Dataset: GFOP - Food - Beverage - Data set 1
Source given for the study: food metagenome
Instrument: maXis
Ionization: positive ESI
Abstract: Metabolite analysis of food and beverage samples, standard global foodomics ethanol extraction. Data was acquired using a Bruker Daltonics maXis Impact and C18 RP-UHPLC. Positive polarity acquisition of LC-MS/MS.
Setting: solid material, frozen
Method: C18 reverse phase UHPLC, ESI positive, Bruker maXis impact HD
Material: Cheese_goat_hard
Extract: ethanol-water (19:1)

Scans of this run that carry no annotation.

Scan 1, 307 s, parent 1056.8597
peak_mz <- c(136.0756, 169.1337, 197.1284, 213.1600, 231.1705, 310.2129, 421.1732, 441.3090, 730.9554, 731.4573, 921.5151, 921.8439, 922.1783, 922.5149)
rel_int <- c(83, 91, 82, 50, 80, 79, 50, 78, 100, 88, 70, 84, 74, 54)

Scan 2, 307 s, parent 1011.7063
peak_mz <- c(120.0806, 136.0755, 231.1706, 298.1767, 323.1729, 397.1670, 508.7550, 648.3339, 657.3391, 719.3317, 722.8600, 723.3605, 796.3944, 796.8956)
rel_int <- c(47, 41, 61, 56, 48, 55, 45, 43, 49, 100, 52, 44, 57, 49)

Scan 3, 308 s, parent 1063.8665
peak_mz <- c(136.0759, 169.1333, 197.1286, 213.1598, 231.1703, 292.1297, 310.2136, 421.1734, 441.3088, 730.9551, 731.4568, 930.8546, 931.1879, 931.5211)
rel_int <- c(75, 83, 79, 50, 81, 48, 84, 50, 81, 100, 84, 48, 74, 66)

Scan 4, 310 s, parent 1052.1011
peak_mz <- c(169.1333, 197.1289, 296.1966, 340.1621, 471.3311, 541.3000, 613.3361, 682.3534, 738.8974, 739.3994, 840.4855, 840.9882, 935.5577, 1038.1185)
rel_int <- c(39, 60, 66, 82, 42, 59, 100, 37, 65, 61, 69, 75, 43, 39)

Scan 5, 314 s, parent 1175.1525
peak_mz <- c(120.0803, 203.1213, 231.1165, 231.1708, 397.1666, 441.3080, 722.8621, 730.9546, 731.4552, 796.3925, 796.8956, 1094.6710, 1151.6978, 1152.6948)
rel_int <- c(51, 68, 100, 74, 52, 66, 48, 99, 69, 53, 48, 55, 88, 69)

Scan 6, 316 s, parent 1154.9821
peak_mz <- c(441.3082, 519.2656, 604.3179, 604.8193, 677.8530, 678.3545, 730.9552, 731.4564, 734.3939, 734.8960, 790.9367, 1001.0200, 1001.5203, 1151.7002)
rel_int <- c(64, 61, 100, 68, 79, 61, 59, 50, 81, 66, 56, 65, 69, 60)

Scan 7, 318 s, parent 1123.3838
peak_mz <- c(235.1443, 245.1150, 263.1396, 296.1982, 340.1610, 471.3304, 541.2995, 549.3255, 583.3221, 613.3373, 840.4847, 840.9834, 841.4854, 875.4777)
rel_int <- c(38, 36, 35, 43, 52, 44, 51, 38, 51, 43, 83, 100, 43, 34)

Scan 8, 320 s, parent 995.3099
peak_mz <- c(197.1280, 244.1661, 296.1978, 340.1627, 541.2967, 613.3361, 614.3381, 682.3569, 726.9023, 727.4034, 727.9020, 738.8952, 739.4007, 935.5620)
rel_int <- c(19, 40, 25, 37, 22, 49, 20, 19, 100, 85, 40, 33, 29, 23)

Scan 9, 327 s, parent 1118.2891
peak_mz <- c(201.1233, 217.1352, 244.1640, 245.1282, 296.1939, 298.1759, 300.1911, 463.2566, 489.2436, 583.3279, 726.9017, 727.4023, 727.8981, 728.4037)
rel_int <- c(23, 22, 31, 23, 25, 30, 40, 25, 26, 26, 100, 82, 41, 21)

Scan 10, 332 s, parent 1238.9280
peak_mz <- c(227.1031, 296.1984, 340.1853, 342.1830, 358.1989, 453.2455, 455.2661, 489.2391, 490.2421, 541.3032, 583.3256, 584.3272, 1071.5615, 1072.5671)
rel_int <- c(51, 16, 35, 17, 27, 16, 20, 100, 27, 19, 82, 41, 35, 17)

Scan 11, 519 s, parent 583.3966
peak_mz <- c(558.0195, 581.3433, 583.3935)
rel_int <- c(4, 4, 100)

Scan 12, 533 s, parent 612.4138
peak_mz <- c(612.4139, 612.9120)
rel_int <- c(100, 67)

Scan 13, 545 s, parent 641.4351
peak_mz <- c(389.2484, 641.4345)
rel_int <- c(4, 100)

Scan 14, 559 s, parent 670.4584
peak_mz <- c(99.0818, 389.2563, 622.0338, 667.4000, 668.4085, 670.4570)
rel_int <- c(3, 3, 3, 6, 4, 100)

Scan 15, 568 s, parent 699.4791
peak_mz <- c(699.4776)
rel_int <- c(100)

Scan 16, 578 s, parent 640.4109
peak_mz <- c(617.4085, 617.9056, 618.4207, 640.4103)
rel_int <- c(8, 5, 4, 100)

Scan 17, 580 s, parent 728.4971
peak_mz <- c(175.1335, 184.0752, 728.4998)
rel_int <- c(4, 4, 100)

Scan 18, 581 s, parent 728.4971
peak_mz <- c(389.2488, 447.3067, 621.4185, 728.4991)
rel_int <- c(3, 2, 2, 100)

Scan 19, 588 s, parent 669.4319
peak_mz <- c(132.9875, 646.4261, 646.9369, 667.4027, 669.4341)
rel_int <- c(3, 7, 8, 10, 100)

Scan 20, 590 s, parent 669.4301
peak_mz <- c(646.4267, 646.9345, 667.4079, 669.4305)
rel_int <- c(3, 9, 12, 100)

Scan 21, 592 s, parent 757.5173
peak_mz <- c(184.0732, 186.1263, 755.4544, 757.5181)
rel_int <- c(8, 4, 10, 100)

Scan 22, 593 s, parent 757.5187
peak_mz <- c(184.0754, 505.3349, 755.4548, 757.5204)
rel_int <- c(4, 2, 4, 100)

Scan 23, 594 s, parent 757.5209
peak_mz <- c(175.1407, 184.0741, 389.2474, 390.2553, 505.3467, 755.4589, 757.5189)
rel_int <- c(2, 2, 1, 1, 2, 4, 100)

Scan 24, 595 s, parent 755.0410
peak_mz <- c(157.1039, 184.0695, 447.2938, 505.3274, 563.3762, 621.4240, 737.5005)
rel_int <- c(59, 44, 46, 100, 66, 61, 42)

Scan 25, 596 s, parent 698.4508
peak_mz <- c(190.9012, 675.4564, 675.9407, 698.4511)
rel_int <- c(4, 9, 4, 100)

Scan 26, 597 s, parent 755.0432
peak_mz <- c(117.0928, 157.1029, 389.2459, 445.2816, 505.3389, 563.3830)
rel_int <- c(73, 57, 60, 61, 100, 60)

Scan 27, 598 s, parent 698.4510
peak_mz <- c(675.4541, 675.9388, 698.4509)
rel_int <- c(4, 5, 100)

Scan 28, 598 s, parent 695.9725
peak_mz <- c(87.0445, 417.2437, 675.4467, 675.9495)
rel_int <- c(38, 45, 100, 72)

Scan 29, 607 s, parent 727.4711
peak_mz <- c(87.0457, 533.3274, 591.3725, 649.4107, 704.4682, 704.9745, 705.4807, 727.4726)
rel_int <- c(2, 2, 2, 2, 7, 4, 2, 100)

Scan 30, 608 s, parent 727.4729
peak_mz <- c(200.1216, 284.8160, 417.2470, 704.4728, 704.9657, 705.4794, 727.4736)
rel_int <- c(2, 2, 2, 7, 4, 3, 100)

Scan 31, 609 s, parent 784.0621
peak_mz <- c(117.0897, 175.1319, 184.0767, 186.1258, 233.1727, 389.2591, 445.2746, 505.3424, 563.3782, 621.4213, 679.4661, 737.4938)
rel_int <- c(40, 41, 73, 54, 58, 100, 43, 42, 79, 54, 64, 48)

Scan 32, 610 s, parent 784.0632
peak_mz <- c(117.0932, 291.2183, 447.2944)
rel_int <- c(66, 58, 100)

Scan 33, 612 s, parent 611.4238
peak_mz <- c(176.0653, 611.4241)
rel_int <- c(5, 100)

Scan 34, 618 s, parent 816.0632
peak_mz <- c(117.0900, 184.0719, 233.1750, 337.1025, 389.2520, 505.3414, 563.3793, 679.4670, 795.5430, 814.3185, 814.5519, 816.0629)
rel_int <- c(2, 2, 1, 2, 1, 2, 3, 1, 2, 1, 5, 100)

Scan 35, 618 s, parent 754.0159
peak_mz <- c(87.0459, 533.3462, 733.4897, 733.9967, 734.5091)
rel_int <- c(38, 44, 85, 100, 43)

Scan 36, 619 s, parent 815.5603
peak_mz <- c(117.0918, 157.1043, 175.1334, 184.0757, 186.1238, 233.1811, 235.1635, 389.2464, 447.2913, 505.3344, 563.3771, 621.4158, 679.4690, 815.5613)
rel_int <- c(1, 1, 1, 1, 2, 1, 1, 1, 2, 1, 1, 3, 2, 100)

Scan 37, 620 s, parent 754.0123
peak_mz <- c(190.9036, 733.9926)
rel_int <- c(86, 100)

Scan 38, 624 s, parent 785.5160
peak_mz <- c(87.0458, 203.1291, 284.8149, 417.2477, 475.2935, 533.3316, 762.5106, 785.5155)
rel_int <- c(3, 2, 3, 4, 4, 4, 3, 100)

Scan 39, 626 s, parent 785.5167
peak_mz <- c(200.1198, 284.8171, 359.2014, 417.2545, 475.2930, 533.3329, 591.3734, 592.3765, 649.3991, 707.4725, 762.5183, 763.0140, 765.4949, 785.5132)
rel_int <- c(2, 2, 2, 2, 3, 3, 2, 2, 2, 2, 2, 2, 2, 100)

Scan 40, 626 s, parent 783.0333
peak_mz <- c(87.0445, 200.1230, 475.2865, 591.3821, 649.4130, 762.5137, 763.0220)
rel_int <- c(85, 39, 98, 60, 59, 92, 100)

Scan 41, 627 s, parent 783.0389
peak_mz <- c(87.0435, 184.0659, 417.2466, 475.2867, 533.3287, 649.4177, 762.5126, 763.0086, 783.0375)
rel_int <- c(72, 44, 64, 59, 52, 42, 100, 93, 40)

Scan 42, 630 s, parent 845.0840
peak_mz <- c(157.1044, 233.1745, 331.2081, 389.2551, 505.3363, 563.3739, 621.4197, 679.4559, 737.4886, 738.4997, 795.5479, 843.5692, 845.0846)
rel_int <- c(2, 1, 1, 1, 1, 2, 2, 1, 1, 1, 1, 10, 100)

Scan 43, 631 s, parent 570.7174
peak_mz <- c(570.0452, 570.7157, 571.0546)
rel_int <- c(12, 83, 100)

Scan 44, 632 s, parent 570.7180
peak_mz <- c(570.0352, 570.3822, 570.7195, 571.0527)
rel_int <- c(4, 7, 100, 93)

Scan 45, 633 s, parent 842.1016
peak_mz <- c(117.0912, 175.1368, 233.1747, 447.2909, 448.2964, 505.3371, 563.3763, 621.4149, 622.4215, 679.4669, 680.4690, 737.4996, 795.5446, 796.5446)
rel_int <- c(46, 48, 51, 57, 44, 71, 100, 68, 53, 41, 42, 67, 59, 58)

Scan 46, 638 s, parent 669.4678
peak_mz <- c(284.8174, 667.4026, 669.4647)
rel_int <- c(8, 44, 100)

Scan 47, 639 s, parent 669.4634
peak_mz <- c(284.8152, 667.1091, 667.3975, 669.4702)
rel_int <- c(5, 5, 26, 100)

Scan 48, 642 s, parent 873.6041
peak_mz <- c(157.1016, 175.1335, 190.8969, 215.1473, 389.2469, 447.3016, 621.4286, 679.4612, 737.5073, 873.6031)
rel_int <- c(2, 3, 1, 2, 2, 2, 2, 2, 1, 100)

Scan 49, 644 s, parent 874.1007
peak_mz <- c(117.0870, 175.1352, 186.1217, 389.2538, 447.2965, 505.3378, 563.3831, 621.4149, 679.4560, 737.5114, 795.5461, 844.0637, 872.5933, 874.1037)
rel_int <- c(1, 1, 1, 2, 1, 2, 2, 1, 2, 2, 1, 1, 8, 100)

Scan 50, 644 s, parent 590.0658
peak_mz <- c(389.2466, 587.5517, 588.4305, 588.5554, 590.0660)
rel_int <- c(3, 7, 3, 5, 100)

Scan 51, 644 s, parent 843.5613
peak_mz <- c(87.0423, 200.1206, 417.2508, 475.2815, 533.3295, 591.3690, 707.4512, 765.4933, 820.5488, 821.0585, 821.5560, 823.5339, 841.5922, 843.5575)
rel_int <- c(2, 1, 1, 2, 2, 3, 2, 2, 3, 1, 1, 1, 1, 100)

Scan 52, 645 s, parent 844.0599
peak_mz <- c(87.0445, 200.1220, 341.1872, 475.2874, 533.3337, 649.4093, 707.4517, 708.4545, 820.5587, 821.5667, 841.0748, 841.5753, 842.0709, 844.0582)
rel_int <- c(1, 1, 1, 4, 3, 2, 2, 2, 1, 1, 2, 2, 1, 100)

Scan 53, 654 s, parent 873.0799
peak_mz <- c(87.0453, 200.1217, 475.2859, 533.3364, 591.3768, 649.4131, 707.4636, 765.4963, 766.4999, 849.5820, 870.1039, 870.5984, 871.1093, 873.0784)
rel_int <- c(2, 2, 2, 2, 2, 3, 2, 2, 2, 2, 2, 2, 2, 100)

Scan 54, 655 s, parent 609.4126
peak_mz <- c(117.0930, 280.2642, 282.2800, 327.3351, 438.2923, 447.2910, 467.3126, 505.3413, 607.5277, 609.4117)
rel_int <- c(4, 5, 3, 2, 3, 3, 3, 5, 5, 100)

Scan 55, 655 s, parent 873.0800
peak_mz <- c(87.0453, 417.2449, 475.2847, 522.3895, 533.3271, 591.3752, 649.4173, 707.4489, 708.4614, 765.4999, 823.5311, 850.0800, 870.5890, 873.0803)
rel_int <- c(2, 2, 2, 1, 2, 2, 1, 2, 2, 2, 2, 1, 2, 100)

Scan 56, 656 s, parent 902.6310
peak_mz <- c(99.0815, 117.0902, 175.1302, 186.1216, 190.9008, 215.1469, 273.1935, 447.2963, 563.3817, 621.4269, 679.4641, 737.5121, 872.5827, 902.6256)
rel_int <- c(1, 2, 2, 2, 1, 1, 2, 1, 3, 2, 2, 2, 3, 100)

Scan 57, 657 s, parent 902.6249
peak_mz <- c(99.0802, 157.1018, 175.1323, 186.1228, 233.1714, 273.1862, 563.3790, 621.4108, 679.4601, 737.5101, 795.5361, 853.5988, 872.5677, 902.6241)
rel_int <- c(2, 1, 2, 2, 2, 1, 2, 1, 2, 1, 1, 1, 2, 100)

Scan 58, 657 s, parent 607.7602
peak_mz <- c(409.7678, 438.7915, 505.3296, 563.3774, 605.4251)
rel_int <- c(87, 78, 98, 73, 100)

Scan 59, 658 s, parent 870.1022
peak_mz <- c(99.0818, 157.1234, 200.1176, 203.1302, 258.1686, 417.2505, 475.2918, 533.3326, 591.3744, 649.4089, 707.4565, 849.5813, 850.0674, 870.0997)
rel_int <- c(78, 69, 59, 46, 47, 74, 83, 60, 100, 80, 80, 73, 49, 85)

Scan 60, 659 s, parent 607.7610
peak_mz <- c(174.0759, 186.1234, 268.8291, 380.2487, 438.2830, 447.2781, 503.3087, 563.3693, 564.3762, 605.4196)
rel_int <- c(78, 78, 76, 86, 96, 69, 81, 100, 69, 96)
